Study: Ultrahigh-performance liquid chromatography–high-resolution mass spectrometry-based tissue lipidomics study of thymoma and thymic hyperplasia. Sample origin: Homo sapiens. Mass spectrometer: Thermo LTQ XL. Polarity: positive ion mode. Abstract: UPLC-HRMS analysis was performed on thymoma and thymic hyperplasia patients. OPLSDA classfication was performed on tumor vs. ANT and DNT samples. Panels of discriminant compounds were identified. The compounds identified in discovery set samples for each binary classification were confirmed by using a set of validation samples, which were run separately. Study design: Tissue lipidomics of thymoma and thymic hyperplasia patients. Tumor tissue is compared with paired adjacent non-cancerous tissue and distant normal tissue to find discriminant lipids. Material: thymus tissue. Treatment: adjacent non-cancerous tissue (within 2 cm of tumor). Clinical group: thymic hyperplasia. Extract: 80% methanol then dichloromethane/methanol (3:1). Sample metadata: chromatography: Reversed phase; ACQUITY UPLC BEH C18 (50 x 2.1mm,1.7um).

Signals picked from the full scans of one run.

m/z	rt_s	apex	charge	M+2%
792.668	835	6.3e3	1	-
764.636	835	3.1e3	-	-
762.597	836	2.9e3	1	-
617.509	838	7.0e3	1	-
665.490	838	4.1e3	1	-
824.649	838	3.6e3	-	-
457.434	838	3.4e3	-	-
790.652	838	3.3e3	1	-
198.727	838	2.8e3	-	-
876.680	839	9.1e3	1	-
624.646	839	4.7e3	-	-
624.602	839	3.6e3	-	-
803.659	839	3.4e3	1	-
819.688	840	3.4e3	-	-
643.524	842	7.4e3	1	-
139.122	843	2.2e4	-	-
634.610	843	1.0e4	1	-
624.652	843	4.6e3	-	-
691.506	843	3.2e3	-	-
818.683	844	6.7e3	-	-
196.847	844	6.5e3	-	-
552.569	844	5.1e3	-	-
118.122	844	4.4e3	-	-
762.220	844	3.9e3	-	-
358.367	845	3.0e4	1	-
325.219	845	5.7e3	-	-
198.736	845	3.8e3	-	-
828.689	846	1.9e4	1	14
464.371	847	7.3e3	1	-
623.643	849	3.5e4	1	-
516.424	849	2.2e4	-	-
151.096	850	6.3e3	-	-
159.149	850	3.5e3	-	-
692.616	851	1.5e4	1	-
1108.769	851	5.5e3	1	-
801.652	851	3.3e3	-	-
802.674	852	2.0e4	1	-
664.585	852	1.3e4	1	-
196.851	852	7.4e3	-	-
1176.354	852	3.2e3	-	-
